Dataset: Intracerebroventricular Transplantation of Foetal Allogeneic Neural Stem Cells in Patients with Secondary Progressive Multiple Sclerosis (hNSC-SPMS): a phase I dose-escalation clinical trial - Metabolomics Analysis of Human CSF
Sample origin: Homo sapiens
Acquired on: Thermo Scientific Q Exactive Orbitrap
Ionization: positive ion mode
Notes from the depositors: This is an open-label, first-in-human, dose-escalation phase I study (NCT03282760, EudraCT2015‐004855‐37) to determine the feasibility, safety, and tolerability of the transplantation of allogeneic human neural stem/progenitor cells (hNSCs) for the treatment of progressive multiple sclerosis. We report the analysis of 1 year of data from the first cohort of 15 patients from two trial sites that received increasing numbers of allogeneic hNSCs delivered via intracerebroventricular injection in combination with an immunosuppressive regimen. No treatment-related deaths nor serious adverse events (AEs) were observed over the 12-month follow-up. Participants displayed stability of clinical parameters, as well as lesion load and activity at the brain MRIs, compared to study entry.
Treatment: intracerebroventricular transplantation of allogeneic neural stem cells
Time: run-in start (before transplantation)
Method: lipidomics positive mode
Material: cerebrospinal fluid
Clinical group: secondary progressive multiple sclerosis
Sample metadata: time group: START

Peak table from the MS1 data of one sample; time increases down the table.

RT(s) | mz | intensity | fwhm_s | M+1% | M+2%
10 | 236.9980 | 2.1e5 | 7 | - | -
12 | 800.4120 | 1.5e5 | 7 | - | -
13 | 356.7689 | 2.3e5 | 7 | - | -
13 | 294.8164 | 2.2e5 | 9 | - | -
13 | 780.7558 | 2.0e5 | 7 | - | -
13 | 436.7756 | 2.0e5 | 9 | - | -
13 | 320.8578 | 2.0e5 | 10 | - | -
13 | 318.8609 | 1.8e5 | 11 | - | -
13 | 460.8197 | 1.8e5 | 10 | - | -
13 | 380.8134 | 1.6e5 | 10 | - | -
13 | 438.7725 | 1.5e5 | 7 | - | -
13 | 600.8070 | 1.5e5 | 7 | - | -
14 | 444.7881 | 2.4e5 | 10 | - | -
14 | 414.7277 | 2.1e5 | 7 | - | -
14 | 502.7468 | 2.1e5 | 10 | - | -
14 | 352.7750 | 2.0e5 | 9 | - | -
14 | 584.7497 | 1.7e5 | 11 | - | -
14 | 344.9845 | 1.6e5 | 6 | - | -
14 | 410.7334 | 1.6e5 | 5 | - | -
14 | 217.1046 | 1.5e5 | 52 | - | -
14 | 586.7473 | 1.4e5 | 9 | - | -
15 | 564.5847 | 2.0e5 | 7 | - | -
15 | 470.6893 | 1.8e5 | 5 | - | -
15 | 508.6236 | 1.7e5 | 7 | - | -
15 | 622.5433 | 1.6e5 | 7 | - | -
15 | 562.5879 | 1.6e5 | 7 | - | -
15 | 472.6862 | 1.6e5 | 6 | - | -
15 | 444.6734 | 1.6e5 | 7 | - | -
17 | 390.7088 | 2.4e5 | 7 | - | -
17 | 504.6292 | 2.4e5 | 7 | - | -
17 | 250.9201 | 2.2e5 | 9 | - | -
17 | 330.7533 | 2.0e5 | 7 | - | -
17 | 566.5820 | 1.8e5 | 7 | - | -
17 | 332.9232 | 1.8e5 | 9 | - | -
17 | 214.8361 | 1.7e5 | 7 | - | -
17 | 212.8389 | 1.7e5 | 7 | - | -
17 | 294.8422 | 1.4e5 | 6 | - | -
18 | 331.0029 | 2.4e5 | 26 | - | -
18 | 924.7125 | 2.3e5 | 7 | - | -
18 | 946.7591 | 2.3e5 | 9 | - | -
18 | 900.6675 | 2.2e5 | 7 | - | -
18 | 472.8851 | 2.1e5 | 7 | - | -
18 | 646.7861 | 2.1e5 | 9 | - | -
18 | 762.7032 | 2.0e5 | 7 | - | -
18 | 506.8252 | 1.9e5 | 11 | - | -
18 | 948.7566 | 1.9e5 | 7 | - | -
18 | 434.8037 | 1.9e5 | 7 | - | -
18 | 578.9329 | 1.8e5 | 7 | - | -
18 | 518.8043 | 1.8e5 | 9 | - | -
18 | 622.8538 | 1.8e5 | 9 | - | -
18 | 588.8278 | 1.5e5 | 7 | - | -
18 | 498.9266 | 1.4e5 | 9 | - | -
18 | 306.9065 | 1.4e5 | 7 | - | -
19 | 312.9882 | 2.3e5 | 12 | - | -
19 | 774.8807 | 2.2e5 | 9 | - | -
19 | 438.9709 | 2.2e5 | 12 | - | -
19 | 890.7982 | 2.2e5 | 7 | - | -
19 | 154.0587 | 2.1e5 | 10 | - | -
19 | 886.8036 | 2.1e5 | 7 | - | -
19 | 542.8487 | 2.0e5 | 10 | - | -
19 | 540.8514 | 2.0e5 | 10 | - | -
19 | 666.7534 | 2.0e5 | 9 | - | -
19 | 402.8867 | 1.9e5 | 10 | - | -
19 | 688.8002 | 1.8e5 | 10 | - | -
19 | 210.0503 | 1.7e5 | 11 | - | -
19 | 176.0659 | 1.6e5 | 10 | - | -
19 | 602.9769 | 1.4e5 | 9 | - | -
19 | 149.0186 | 1.4e5 | 14 | - | -
19 | 165.0136 | 1.2e5 | 11 | - | -
19 | 413.0049 | 1.2e5 | 12 | - | -
20 | 982.9809 | 2.3e5 | 5 | - | -
20 | 389.0407 | 2.3e5 | 10 | - | -
20 | 344.9023 | 2.3e5 | 12 | - | -
20 | 566.8932 | 2.2e5 | 10 | - | -
20 | 262.8992 | 2.1e5 | 12 | - | -
20 | 386.8293 | 2.1e5 | 11 | - | -
20 | 426.9308 | 2.0e5 | 11 | - | -
20 | 554.9998 | 1.4e5 | 7 | - | -
20 | 495.0081 | 1.3e5 | 6 | - | -
22 | 254.9829 | 2.3e5 | 7 | - | -
22 | 450.9495 | 2.3e5 | 6 | - | -
22 | 924.9410 | 2.3e5 | 5 | - | -
22 | 534.9894 | 2.3e5 | 6 | - | -
22 | 606.7971 | 2.1e5 | 10 | - | -
22 | 384.8323 | 1.7e5 | 11 | - | -
22 | 844.9356 | 1.7e5 | 4 | - | -
22 | 776.9876 | 1.7e5 | 4 | - | -
22 | 395.0278 | 1.6e5 | 6 | - | -
22 | 698.9952 | 1.6e5 | 4 | - | -
22 | 1006.9449 | 1.5e5 | 6 | - | -
22 | 452.9861 | 1.4e5 | 5 | - | -
22 | 228.0216 | 1.3e5 | 10 | - | -
23 | 472.9399 | 2.4e5 | 5 | - | -
23 | 472.9139 | 2.3e5 | 6 | - | -
23 | 500.9920 | 2.2e5 | 9 | - | -
23 | 578.9607 | 2.1e5 | 5 | - | -
23 | 726.9358 | 1.9e5 | 6 | - | -
23 | 805.0424 | 1.9e5 | 6 | - | -
23 | 554.9426 | 1.9e5 | 8 | - | -
23 | 250.1776 | 1.9e5 | 21 | - | -
